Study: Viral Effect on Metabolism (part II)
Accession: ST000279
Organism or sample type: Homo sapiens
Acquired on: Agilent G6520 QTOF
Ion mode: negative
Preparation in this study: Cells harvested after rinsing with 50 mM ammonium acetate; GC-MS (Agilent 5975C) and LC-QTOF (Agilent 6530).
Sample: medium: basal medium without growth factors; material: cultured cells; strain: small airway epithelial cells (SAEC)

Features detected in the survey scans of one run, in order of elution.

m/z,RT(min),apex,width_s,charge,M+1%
351.095,5.06,1.1e3,22,-,-
583.338,5.06,1.1e3,36,-,-
316.115,5.08,3.6e3,47,-,-
130.084,5.08,2.0e3,27,-,-
623.318,5.08,1.8e3,32,-,-
390.150,5.08,1.1e3,18,-,-
429.164,5.09,3.8e3,23,-,-
142.066,5.09,2.1e3,28,-,-
380.975,5.09,2.1e3,236,-,-
282.082,5.09,1.4e3,23,-,-
262.073,5.09,1.4e3,124,-,-
242.080,5.11,2.6e3,48,-,-
744.952,5.11,1.8e3,217,-,-
291.102,5.11,1.4e3,39,-,-
383.128,5.11,1.2e3,11,-,-
372.108,5.11,1.1e3,9,-,-
347.088,5.11,1.1e3,10,-,-
430.974,5.13,1.6e3,165,-,-
864.572,5.13,1.6e3,16,-,-
798.560,5.13,1.4e3,16,-,-
282.085,5.13,1.3e3,25,-,-
220.065,5.13,1.2e3,62,-,-
159.095,5.13,1.1e3,33,-,-
544.965,5.14,1.7e3,117,-,-
594.962,5.14,1.6e3,217,-,-
374.128,5.14,1.5e3,36,-,-
433.144,5.14,1.1e3,15,-,-
318.095,5.16,2.8e3,16,-,-
345.089,5.16,2.2e3,33,-,-
263.043,5.16,1.9e3,53,-,-
188.036,5.16,1.7e3,24,-,-
430.167,5.16,1.4e3,7,-,-
269.248,5.16,1.4e3,26,-,-
862.556,5.16,1.4e3,17,-,-
171.101,5.16,1.1e3,42,-,-
261.052,5.18,2.9e3,31,-,-
694.955,5.19,1.7e3,221,-,-
243.172,5.19,1.4e3,35,-,-
622.307,5.19,1.2e3,13,-,-
222.137,5.19,1.1e3,27,-,-
834.526,5.21,3.4e3,19,1,60
293.097,5.21,2.5e3,32,-,-
598.306,5.21,1.7e3,26,-,-
226.071,5.21,1.4e3,10,-,-
289.075,5.21,1.2e3,12,-,-
311.165,5.23,1.8e3,54,-,-
347.009,5.23,1.4e3,37,-,-
116.170,5.23,1.0e3,19,-,-
339.033,5.26,2.6e3,35,1,23
248.050,5.26,1.7e3,19,-,-
127.051,5.26,1.5e3,49,-,-
265.041,5.26,1.3e3,6,-,-
229.156,5.26,1.3e3,42,-,-
261.125,5.26,1.3e3,24,-,-
571.286,5.28,1.7e3,49,-,-
119.136,5.28,1.3e3,15,-,-
265.147,5.29,1.7e3,43,-,-
132.997,5.31,1.2e3,43,-,-
405.103,5.31,1.1e3,21,-,-
192.070,5.31,1.1e3,38,-,-
318.143,5.31,1.1e3,15,-,-
187.133,5.33,1.9e3,53,-,-
644.958,5.33,1.7e3,220,-,-
307.009,5.33,1.3e3,11,-,-
183.009,5.33,1.2e3,24,-,-
275.105,5.34,1.7e3,78,-,-
770.532,5.34,1.2e3,21,1,50
569.272,5.36,1.1e3,50,-,-
774.556,5.38,2.5e3,20,1,45
772.543,5.38,2.1e3,26,-,-
494.968,5.38,1.8e3,228,-,-
433.291,5.38,1.1e3,51,-,-
279.082,5.39,2.4e3,42,1,25
824.487,5.41,1.7e3,26,-,-
282.085,5.41,1.2e3,14,-,-
352.037,5.43,1.0e3,6,-,-
826.500,5.44,2.2e3,20,1,49
115.074,5.46,2.8e3,76,-,-
794.949,5.46,2.0e3,218,-,-
394.974,5.46,1.8e3,148,-,-
480.970,5.46,1.6e3,97,-,-
287.101,5.46,1.1e3,25,-,-
747.534,5.48,2.7e3,26,-,-
225.079,5.48,2.7e3,165,-,-
194.936,5.48,1.4e3,17,-,-
174.059,5.49,2.0e3,113,-,-
806.494,5.49,1.4e3,27,1,53
119.135,5.51,1.5e3,21,-,-
248.054,5.58,1.1e3,9,-,-
311.169,5.61,1.2e3,44,-,-
744.516,5.64,2.2e3,25,-,-
352.035,5.64,1.3e3,11,-,-
798.470,5.66,2.0e3,24,1,51
137.026,5.66,1.1e3,51,-,-
673.482,5.66,1.1e3,24,1,56
763.523,5.68,2.6e3,24,-,-
366.054,5.68,1.5e3,47,-,-
176.984,5.68,1.5e3,40,-,-
816.561,5.68,1.2e3,10,-,-
261.127,5.68,1.1e3,24,-,-
796.456,5.68,1.0e3,17,1,63
780.478,5.69,2.9e3,22,1,49
280.983,5.71,3.1e3,289,-,-
756.477,5.73,2.1e3,26,1,60
802.546,5.73,1.2e3,37,-,-
719.506,5.74,2.2e3,23,-,-
363.089,5.74,1.1e3,19,-,-
781.483,5.78,1.5e3,21,-,-
194.986,5.78,1.3e3,54,-,-
379.083,5.78,1.2e3,11,-,-
774.529,5.81,1.2e3,26,-,-
755.461,5.83,1.2e3,34,-,-
730.464,5.84,1.8e3,23,-,-
244.985,5.86,1.2e3,52,-,-
194.988,5.86,1.1e3,25,-,-
754.462,5.88,1.7e3,24,-,-
352.080,5.88,1.1e3,6,-,-
372.108,5.89,1.9e3,43,-,-
248.053,5.89,1.2e3,10,-,-
173.957,5.91,1.2e3,58,-,-
731.468,5.91,1.2e3,13,-,-
414.252,5.91,1.1e3,96,-,-
352.037,5.93,1.5e3,43,-,-
301.071,5.94,1.5e3,45,-,-
804.540,5.94,1.3e3,30,1,58
205.053,5.96,1.8e3,78,-,-
352.855,5.96,1.3e3,53,-,-
119.136,5.98,1.3e3,21,-,-
188.939,5.98,1.3e3,81,-,-
339.031,6.03,1.4e3,17,-,-
265.029,6.03,1.3e3,28,-,-
344.984,6.04,1.5e3,23,-,-
180.991,6.06,2.8e3,226,-,-
311.171,6.06,1.2e3,7,-,-
957.971,6.06,1.1e3,28,-,-
380.977,6.08,1.5e3,9,-,-
234.045,6.08,1.1e3,12,-,-
257.049,6.09,1.5e3,41,-,-
255.027,6.11,1.7e3,46,-,-
433.293,6.11,1.3e3,53,-,-
129.090,6.13,1.9e3,7,-,-
138.019,6.13,1.1e3,7,-,-
134.973,6.13,1.1e3,112,-,-
388.817,6.14,1.1e3,11,-,-
130.992,6.16,2.6e3,249,-,-
372.112,6.18,1.3e3,11,-,-
307.018,6.18,1.2e3,8,-,-
984.990,6.18,1.1e3,23,-,-
138.941,6.19,1.8e3,85,-,-
257.046,6.21,1.3e3,59,-,-
253.019,6.23,2.4e3,107,-,-
132.936,6.23,1.3e3,86,-,-
248.050,6.24,1.4e3,19,-,-
379.083,6.24,1.1e3,11,-,-
289.070,6.26,1.4e3,34,-,-
269.044,6.26,1.2e3,9,-,-
605.997,6.28,1.2e3,341,-,-
253.019,6.31,2.5e3,48,-,-
351.095,6.31,1.1e3,9,-,-
176.983,6.33,2.1e3,79,-,-
136.936,6.33,2.0e3,77,-,-
327.015,6.34,1.3e3,29,-,-
894.944,6.36,1.5e3,217,-,-
164.036,6.38,2.0e3,33,-,-
263.042,6.38,1.7e3,12,-,-
204.913,6.38,1.3e3,78,-,-
192.069,6.38,1.3e3,79,-,-
194.985,6.38,1.2e3,29,-,-
291.100,6.38,1.2e3,47,-,-
135.971,6.38,1.1e3,52,-,-
194.056,6.39,1.2e3,68,-,-
307.010,6.39,1.2e3,14,1,33
132.996,6.41,1.2e3,45,-,-
230.987,6.43,3.2e3,238,-,-
267.075,6.44,3.9e3,74,-,-
265.032,6.44,1.5e3,20,-,-
232.924,6.46,1.2e3,14,-,-
135.035,6.46,1.1e3,7,-,-
156.952,6.46,1.1e3,30,-,-
351.093,6.51,1.2e3,60,-,-
261.057,6.53,2.2e3,60,-,-
165.023,6.53,1.1e3,71,-,-
174.956,6.53,1.1e3,36,-,-
285.045,6.54,3.2e3,102,-,-
194.938,6.54,1.5e3,42,-,-
248.049,6.56,2.0e3,38,-,-
275.105,6.56,1.8e3,75,-,-
183.007,6.58,1.2e3,36,-,-
379.086,6.58,1.1e3,36,-,-
122.968,6.59,2.0e3,96,-,-
325.184,6.59,1.4e3,129,-,-
258.920,6.59,1.1e3,22,-,-
307.016,6.61,1.3e3,21,-,-
287.100,6.61,1.1e3,52,-,-
117.059,6.63,1.6e3,13,-,-
215.035,6.63,1.6e3,32,-,-
525.141,6.63,1.3e3,61,-,-
344.982,6.64,1.4e3,25,-,-
289.068,6.64,1.1e3,11,-,-
271.084,6.66,3.1e3,199,-,-
232.921,6.66,1.1e3,20,-,-
202.051,6.68,3.3e3,46,-,-
253.074,6.68,3.1e3,166,1,16
117.062,6.69,1.7e3,11,-,-
220.065,6.71,1.6e3,61,-,-
183.010,6.71,1.2e3,7,-,-
325.021,6.73,2.5e3,63,1,22
173.958,6.73,1.3e3,29,-,-
341.026,6.73,1.2e3,49,-,-
276.049,6.74,1.5e3,25,-,-
311.168,6.79,1.4e3,102,-,-
316.072,6.79,1.2e3,10,-,-
581.366,6.79,1.1e3,139,-,-
265.031,6.81,1.6e3,28,-,-
433.291,6.81,1.2e3,49,-,-
539.137,6.81,1.2e3,56,-,-
116.963,6.83,2.7e3,113,-,-
271.020,6.83,1.2e3,10,-,-
265.146,6.84,1.5e3,42,-,-
307.012,6.84,1.2e3,4,-,-
263.041,6.86,2.1e3,4,-,-
140.032,6.86,1.7e3,19,-,-
119.135,6.86,1.4e3,10,-,-
190.054,6.86,1.3e3,98,-,-
242.175,6.86,1.2e3,45,-,-
392.135,6.86,1.1e3,27,-,-
274.054,6.88,3.6e3,117,1,22
330.122,6.88,2.6e3,13,-,-
146.027,6.88,1.2e3,10,-,-
117.059,6.89,1.7e3,46,-,-
287.103,6.89,1.3e3,9,-,-
291.104,6.91,1.1e3,12,-,-
181.069,6.93,2.2e3,57,-,-
223.013,6.93,1.6e3,12,-,-
419.239,6.93,1.1e3,30,-,-
344.100,6.94,1.2e3,26,-,-
127.001,6.96,1.1e3,44,-,-
124.994,6.98,3.3e3,51,-,-
263.037,6.98,2.2e3,4,1,18
287.101,6.98,1.3e3,28,-,-
265.147,6.98,1.3e3,86,-,-
138.018,6.98,1.2e3,17,-,-
348.118,6.99,1.8e3,29,-,-
373.064,7.03,1.5e3,12,-,-
344.982,7.03,1.1e3,30,-,-
263.040,7.04,1.7e3,4,-,-
359.068,7.06,2.1e3,60,-,-
435.116,7.06,1.2e3,20,-,-
205.050,7.09,1.5e3,17,-,-
144.995,7.09,1.2e3,15,-,-
185.018,7.09,1.2e3,16,-,-
253.217,7.11,2.8e3,208,-,-
984.997,7.11,1.7e3,5,-,-
882.998,7.11,1.1e3,32,-,-
373.059,7.13,1.6e3,20,-,-
223.014,7.13,1.2e3,17,-,-
449.127,7.14,1.2e3,29,-,-
426.154,7.14,1.2e3,55,-,-
359.132,7.16,1.4e3,13,-,-
482.169,7.18,3.2e3,10,-,-
487.178,7.18,1.7e3,49,1,27
359.130,7.23,1.4e3,22,-,-
319.026,7.26,1.9e3,63,-,-
263.037,7.26,1.5e3,12,-,-
681.161,7.26,1.3e3,43,-,-
331.086,7.29,3.0e3,52,-,-
291.127,7.33,2.4e3,49,-,-
513.110,7.34,2.1e3,41,1,23
817.266,7.34,1.5e3,46,-,-
205.020,7.36,2.9e3,17,-,-
211.069,7.36,2.4e3,24,-,-
394.229,7.36,1.8e3,38,-,-
482.168,7.38,4.0e3,47,-,-
449.128,7.38,1.2e3,34,-,-
285.046,7.39,1.5e3,23,-,-
358.134,7.41,3.2e3,59,-,-
498.139,7.43,2.2e3,48,-,-
384.143,7.44,2.5e3,54,-,-
165.021,7.44,1.2e3,35,-,-
267.075,7.46,2.0e3,28,-,-
666.191,7.46,1.1e3,45,-,-
199.170,7.49,1.5e3,12,-,-
119.136,7.49,1.3e3,8,-,-
325.185,7.49,1.3e3,32,-,-
498.214,7.51,1.4e3,5,-,-
499.136,7.51,1.3e3,36,-,-
267.073,7.53,2.4e3,17,-,-
144.996,7.54,2.0e3,51,-,-
207.199,7.54,1.1e3,17,-,-
242.076,7.58,2.3e3,55,-,-
135.971,7.59,1.4e3,91,-,-
194.987,7.61,1.1e3,50,-,-
344.097,7.61,1.1e3,22,-,-
833.238,7.64,1.6e3,44,-,-
344.978,7.64,1.1e3,21,-,-
194.056,7.64,1.1e3,50,-,-
351.070,7.66,4.0e3,56,-,-
503.146,7.66,2.4e3,45,-,-
444.972,7.66,1.9e3,189,-,-
315.117,7.69,2.8e3,56,-,-
211.069,7.69,2.4e3,23,-,-
74.025,7.69,2.4e3,77,-,-
117.059,7.69,1.7e3,24,-,-
359.129,7.69,1.4e3,14,-,-
499.139,7.69,1.4e3,20,-,-
665.187,7.71,3.9e3,46,-,-
519.119,7.71,1.9e3,53,-,-
287.103,7.71,1.2e3,21,-,-
435.119,7.71,1.1e3,14,-,-
134.046,7.71,1.1e3,49,-,-
375.118,7.74,1.6e3,71,-,-
455.181,7.74,1.4e3,54,-,-
223.013,7.76,1.5e3,26,-,-
389.036,7.76,1.4e3,43,-,-
158.083,7.76,1.2e3,17,-,-
124.994,7.78,2.2e3,24,-,-
365.264,7.79,1.5e3,68,-,-
707.172,7.79,1.2e3,25,-,-
168.046,7.81,2.6e3,64,-,-
129.087,7.81,1.3e3,17,-,-
220.066,7.81,1.2e3,10,-,-
723.147,7.81,1.2e3,17,-,-
146.174,7.83,1.2e3,52,-,-
557.090,7.83,1.2e3,19,-,-
251.071,7.88,2.6e3,29,-,-
344.982,7.88,1.3e3,13,-,-
555.095,7.89,2.0e3,22,-,-
613.053,7.89,1.1e3,17,-,-
253.074,7.91,2.4e3,65,1,24
539.121,7.93,3.5e3,23,1,24
235.183,7.93,1.1e3,8,-,-
444.995,7.94,2.7e3,35,1,15
121.029,7.94,2.5e3,122,-,-
218.994,7.98,3.7e3,33,-,-
242.078,7.98,1.5e3,9,-,-
199.170,7.98,1.3e3,106,-,-
447.000,7.99,1.8e3,29,-,-
233.001,7.99,1.1e3,57,-,-
332.063,8.03,1.1e3,11,-,-
129.090,8.06,1.2e3,45,-,-
332.059,8.06,1.2e3,27,-,-
344.979,8.08,1.3e3,48,-,-
124.999,8.11,1.6e3,25,-,-
487.276,8.11,1.1e3,53,-,-
265.006,8.13,1.1e3,10,-,-
216.068,8.14,3.6e3,28,-,-
405.070,8.14,2.0e3,55,-,-
334.912,8.14,1.1e3,30,-,-
194.989,8.14,1.1e3,65,-,-
419.085,8.16,2.5e3,58,-,-
248.043,8.16,2.2e3,128,-,-
119.136,8.16,1.5e3,23,-,-
535.169,8.16,1.4e3,37,1,43
365.266,8.18,1.5e3,140,1,30
388.131,8.18,1.3e3,32,-,-
486.988,8.19,4.0e3,11,-,-
270.975,8.19,1.9e3,34,-,-
308.084,8.19,1.0e3,45,-,-
323.100,8.21,1.5e3,25,-,-
215.071,8.21,1.2e3,18,-,-
288.985,8.23,1.4e3,40,-,-
334.908,8.23,1.4e3,9,-,-
336.907,8.23,1.3e3,36,-,-
311.168,8.23,1.3e3,96,-,-
337.234,8.24,2.1e3,170,-,-
269.248,8.24,1.4e3,31,-,-
347.011,8.24,1.3e3,39,-,-
730.965,8.24,1.2e3,28,-,-
504.958,8.26,1.8e3,34,-,-
199.804,8.26,1.2e3,45,-,-
202.053,8.28,2.5e3,50,-,-
502.961,8.28,1.5e3,36,-,-
276.952,8.28,1.3e3,28,-,-
316.069,8.28,1.1e3,8,-,-
263.044,8.29,2.4e3,32,-,-
325.185,8.29,1.2e3,35,-,-
288.989,8.31,1.2e3,8,-,-
597.079,8.33,2.4e3,40,-,-
206.020,8.33,2.1e3,37,-,-
562.917,8.33,1.6e3,34,-,-
394.866,8.34,1.6e3,30,-,-
487.989,8.34,1.2e3,31,-,-
214.035,8.36,2.9e3,6,-,-
432.027,8.36,1.3e3,28,-,-
655.037,8.38,2.8e3,26,1,24
380.071,8.38,2.0e3,28,-,-
392.869,8.38,1.2e3,35,-,-
444.988,8.39,1.8e3,12,-,-
830.917,8.39,1.5e3,10,-,-
599.077,8.41,1.8e3,27,-,-
380.969,8.41,1.8e3,19,-,-
620.875,8.41,1.2e3,27,-,-
201.043,8.41,1.1e3,8,-,-
712.996,8.43,2.3e3,20,1,27
881.030,8.43,1.8e3,59,-,-
996.998,8.43,1.2e3,15,-,-
495.986,8.43,1.1e3,20,-,-
214.038,8.44,3.4e3,26,-,-
602.903,8.44,2.9e3,19,-,-
830.912,8.44,2.0e3,17,-,-
